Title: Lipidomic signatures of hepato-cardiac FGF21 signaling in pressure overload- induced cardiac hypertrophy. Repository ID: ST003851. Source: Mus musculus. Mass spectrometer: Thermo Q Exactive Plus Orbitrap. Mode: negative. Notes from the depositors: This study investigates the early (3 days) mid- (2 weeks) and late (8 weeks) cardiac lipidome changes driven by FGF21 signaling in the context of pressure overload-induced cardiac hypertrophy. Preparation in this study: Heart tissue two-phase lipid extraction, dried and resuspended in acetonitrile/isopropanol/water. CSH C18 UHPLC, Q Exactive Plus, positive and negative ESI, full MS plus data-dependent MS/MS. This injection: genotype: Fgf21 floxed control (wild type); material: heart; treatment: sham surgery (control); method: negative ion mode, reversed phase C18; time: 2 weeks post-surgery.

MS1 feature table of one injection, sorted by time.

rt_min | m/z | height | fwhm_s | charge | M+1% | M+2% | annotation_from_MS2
10.63 | 159.9743 | 5.0e5 | 6 | - | - | - |
10.64 | 872.4764 | 6.8e5 | 10 | 1 | 49 | - |
10.65 | 750.5448 | 1.1e6 | 12 | 1 | 49 | 13 |
10.66 | 768.5575 | 5.5e5 | 13 | 1 | 51 | 23 | PE 38:3, C43H80NO8P [M-H]-
10.67 | 774.5455 | 1.3e8 | 11 | 1 | 49 | 13 |
10.67 | 874.4704 | 1.2e7 | 11 | 1 | 59 | - |
10.68 | 877.4776 | 6.0e5 | 11 | 1 | 21 | - |
10.70 | 596.5265 | 2.2e6 | 11 | 1 | 39 | - |
10.72 | 710.5042 | 4.1e5 | 12 | - | - | - |
10.72 | 922.4764 | 3.6e5 | 21 | - | - | - |
10.75 | 800.5608 | 3.0e6 | 11 | 1 | 50 | 16 |
10.80 | 923.4747 | 1.1e6 | 22 | 1 | 58 | - |
10.84 | 804.5563 | 4.4e6 | 11 | 1 | 53 | 14 | PE 41:6, C46H80NO8P [M-H]-
10.91 | 868.6088 | 5.3e5 | 15 | - | - | - | PC 39:4, C47H86NO8P [M+HCOO]-
10.98 | 791.6015 | 5.3e5 | 23 | - | - | - |
11.03 | 790.5982 | 1.2e6 | 22 | - | - | - |
11.05 | 212.9102 | 3.6e5 | 50 | - | - | - |
11.09 | 215.8454 | 3.6e5 | 43 | - | - | - |
11.09 | 199.8503 | 3.5e5 | 37 | - | - | - |
11.10 | 258.9010 | 1.4e6 | 18 | - | - | - |
11.17 | 752.5615 | 4.0e5 | 12 | 1 | 49 | 15 |
11.20 | 776.5616 | 8.2e6 | 12 | 1 | 49 | 12 | C45H80NO7P [M-H]-
11.20 | 622.5425 | 4.9e5 | 10 | - | - | - |
11.26 | 840.6137 | 5.8e5 | 21 | 1 | 49 | - |
11.35 | 792.5567 | 1.3e7 | 12 | 1 | 51 | 13 | PE 40:5, C45H80NO8P [M-H]-
11.35 | 700.5299 | 1.8e6 | 13 | 1 | 42 | - | C39H76NO7P [M-H]-
11.35 | 941.4855 | 5.1e5 | 12 | 1 | 60 | 21 |
11.40 | 768.5563 | 1.6e6 | 11 | 1 | 45 | 15 | C43H80NO8P [M-H]-
11.40 | 198.8636 | 4.7e5 | 44 | - | - | - |
11.40 | 844.6085 | 4.7e5 | 15 | - | - | - | PC 37:2, C45H86NO8P [M+HCOO]-
11.41 | 200.8581 | 4.2e6 | 43 | - | - | - |
11.41 | 201.8582 | 1.0e6 | 43 | - | - | - |
11.42 | 258.9010 | 1.5e6 | 24 | 1 | 4 | 6 |
11.43 | 259.9011 | 3.7e5 | 41 | - | - | - |
11.53 | 750.5457 | 1.5e7 | 12 | 1 | 48 | 12 | C43H78NO7P [M-H]-
11.55 | 899.4747 | 7.4e5 | 12 | 1 | 53 | - |
11.56 | 882.6244 | 1.0e6 | 13 | 1 | 59 | - |
11.57 | 850.4707 | 6.7e5 | 11 | 1 | 57 | 17 |
11.64 | 803.6300 | 1.7e7 | 13 | 1 | 48 | 13 | SM 38:1;O2, C43H87N2O6P [M+HCOO]-
11.64 | 906.6246 | 8.8e5 | 18 | 1 | 53 | 19 | PC 42:6, C50H88NO8P [M+HCOO]-
11.64 | 829.6452 | 4.2e5 | 15 | 1 | 51 | - | SM 40:2;O2, C45H89N2O6P [M+HCOO]-
11.65 | 876.4865 | 4.7e5 | 10 | 1 | 59 | - |
11.65 | 193.9258 | 3.2e5 | 332 | - | - | - |
11.69 | 776.5614 | 9.0e6 | 14 | 1 | 50 | 12 | C45H80NO7P [M-H]-
11.69 | 925.4905 | 4.9e5 | 11 | 1 | 57 | 18 |
11.70 | 780.5559 | 1.1e6 | 12 | 1 | 49 | 14 |
11.74 | 788.5612 | 3.1e5 | 16 | - | - | - |
11.80 | 816.6136 | 1.6e6 | 19 | 1 | 49 | 14 | C44H86NO7P [M+HCOO]-
11.87 | 806.5933 | 6.5e6 | 15 | 1 | 46 | - |
11.91 | 808.5993 | 7.4e5 | 16 | - | - | - |
11.91 | 258.9009 | 5.1e5 | 23 | - | - | - |
11.94 | 342.8558 | 5.5e5 | 62 | - | - | - |
11.98 | 200.8580 | 1.5e6 | 23 | - | - | - |
11.98 | 201.8582 | 3.4e5 | 23 | - | - | - |
12.09 | 875.4743 | 3.6e5 | 12 | 1 | 46 | - |
12.10 | 727.5490 | 3.1e6 | 13 | 1 | 23 | 4 |
12.13 | 726.5458 | 7.1e6 | 13 | - | - | - | C41H78NO7P [M-H]-
12.13 | 855.6608 | 2.0e6 | 14 | 1 | 52 | 16 | SM 42:3;O2, C47H91N2O6P [M+HCOO]-
12.13 | 752.5610 | 1.9e6 | 14 | 1 | 44 | 12 |
12.22 | 832.6090 | 1.3e7 | 26 | 1 | 51 | - |
12.22 | 829.6457 | 3.0e6 | 14 | 1 | 48 | - | SM 40:2;O2, C45H89N2O6P [M+HCOO]-
12.22 | 835.6178 | 3.7e5 | 25 | - | - | - |
12.26 | 834.6150 | 1.8e6 | 26 | - | - | - |
12.26 | 831.6522 | 4.0e5 | 15 | - | - | - |
12.28 | 778.5769 | 1.7e6 | 14 | 1 | 49 | 14 | C45H82NO7P [M-H]-
12.30 | 788.5612 | 7.7e5 | 13 | 1 | 51 | - | C46H80NO7P [M-H]-
12.34 | 678.5298 | 3.3e5 | 12 | 1 | 45 | - |
12.35 | 724.5201 | 2.0e6 | 12 | 1 | 52 | - |
12.37 | 610.5423 | 7.4e6 | 10 | 1 | 38 | 8 | C37H72NO5-
12.37 | 794.5718 | 1.5e6 | 12 | 1 | 50 | 15 | PE 40:4, C45H82NO8P [M-H]-
12.37 | 627.5324 | 6.0e5 | 11 | 1 | 44 | 8 |
12.48 | 818.5721 | 1.7e6 | 12 | 1 | 50 | 13 | PE 42:6, C47H82NO8P [M-H]-
12.53 | 212.9102 | 3.8e5 | 51 | - | - | - |
12.60 | 258.9010 | 1.5e6 | 11 | - | - | - |
12.60 | 215.8454 | 3.3e5 | 37 | - | - | - |
12.64 | 258.9010 | 1.5e6 | 4 | - | - | - |
12.69 | 718.5406 | 1.2e6 | 13 | 1 | 40 | - | PE 34:0, C39H78NO8P [M-H]-
12.70 | 728.5615 | 2.4e6 | 15 | 1 | 44 | 11 |
12.76 | 199.8503 | 4.1e5 | 31 | - | - | - |
12.85 | 776.5613 | 1.1e6 | 17 | 1 | 50 | - | C45H80NO7P [M-H]-
12.92 | 200.8581 | 5.7e6 | 32 | - | - | - |
12.92 | 258.9010 | 1.9e6 | 19 | 1 | 3 | - |
12.92 | 201.8582 | 1.3e6 | 31 | 1 | 5 | - |
12.92 | 198.8636 | 6.0e5 | 31 | - | - | - |
12.92 | 259.9011 | 3.8e5 | 32 | - | - | - |
12.95 | 186.1027 | 6.0e5 | 150 | - | - | - |
12.96 | 636.5585 | 9.3e6 | 8 | 1 | 41 | 8 |
12.96 | 750.5355 | 2.1e6 | 8 | 1 | 55 | 14 |
12.96 | 159.9744 | 5.7e5 | 155 | - | - | - |
12.97 | 653.5484 | 6.9e5 | 7 | 1 | 41 | 9 |
12.99 | 752.5609 | 6.2e5 | 12 | 1 | 47 | 12 |
13.00 | 805.6456 | 4.7e5 | 11 | 1 | 55 | 14 | SM 38:0;O2, C43H89N2O6P [M+HCOO]-
13.01 | 806.5720 | 3.8e5 | 8 | 1 | 51 | 13 |
13.03 | 744.5567 | 1.2e7 | 6 | 1 | 46 | 11 |
13.03 | 812.5824 | 3.1e5 | 6 | 1 | 53 | - |
13.04 | 858.6243 | 1.5e6 | 15 | 1 | 55 | 16 | PC 38:2, C46H88NO8P [M+HCOO]-
13.04 | 893.4856 | 3.8e5 | 7 | 1 | 64 | 20 |
13.08 | 764.5611 | 4.1e5 | 5 | 1 | 41 | - |
13.11 | 794.5719 | 2.5e6 | 5 | 1 | 49 | 13 | PE 40:4, C45H82NO8P [M-H]-
13.11 | 843.6607 | 1.6e6 | 5 | 1 | 50 | 14 | SM 41:2;O2, C46H91N2O6P [M+HCOO]-
